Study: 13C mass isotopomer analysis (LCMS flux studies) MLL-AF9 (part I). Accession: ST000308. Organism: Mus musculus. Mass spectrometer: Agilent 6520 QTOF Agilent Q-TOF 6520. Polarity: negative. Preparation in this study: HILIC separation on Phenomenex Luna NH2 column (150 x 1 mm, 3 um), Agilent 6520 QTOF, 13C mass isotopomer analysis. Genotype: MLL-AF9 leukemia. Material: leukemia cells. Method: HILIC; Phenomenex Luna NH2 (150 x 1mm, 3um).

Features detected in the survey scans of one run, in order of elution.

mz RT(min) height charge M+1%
672.604 34.15 1.2e3 - -
401.046 34.18 1.7e3 1 38
445.225 34.20 1.5e3 - -
809.579 34.20 1.4e3 - -
601.513 34.20 1.2e3 - -
329.920 34.21 1.3e3 - -
331.101 34.23 1.5e3 - -
672.615 34.23 1.4e3 1 58
271.156 34.25 1.2e3 - -
311.166 34.26 1.5e3 - -
678.549 34.31 1.3e3 - -
249.975 34.31 1.2e3 - -
235.179 34.33 1.6e3 - -
331.097 34.35 1.7e3 - -
674.484 34.35 1.4e3 - -
628.541 34.35 1.2e3 - -
261.054 34.38 1.9e3 - -
795.617 34.38 1.3e3 - -
121.029 34.40 1.3e3 - -
327.029 34.41 3.5e3 - -
235.182 34.43 1.4e3 - -
234.924 34.43 1.2e3 - -
317.091 34.45 1.1e3 - -
445.230 34.48 1.3e3 - -
129.091 34.48 1.2e3 - -
389.118 34.48 1.2e3 - -
658.559 34.55 1.6e3 - -
525.142 34.55 1.4e3 - -
809.591 34.60 1.3e3 - -
689.607 34.61 1.1e3 - -
317.089 34.66 1.2e3 - -
260.918 34.70 1.9e3 - -
388.132 34.70 1.4e3 - -
639.200 34.70 1.1e3 - -
329.092 34.73 2.4e3 - -
658.569 34.78 2.1e3 - -
516.152 34.78 1.3e3 - -
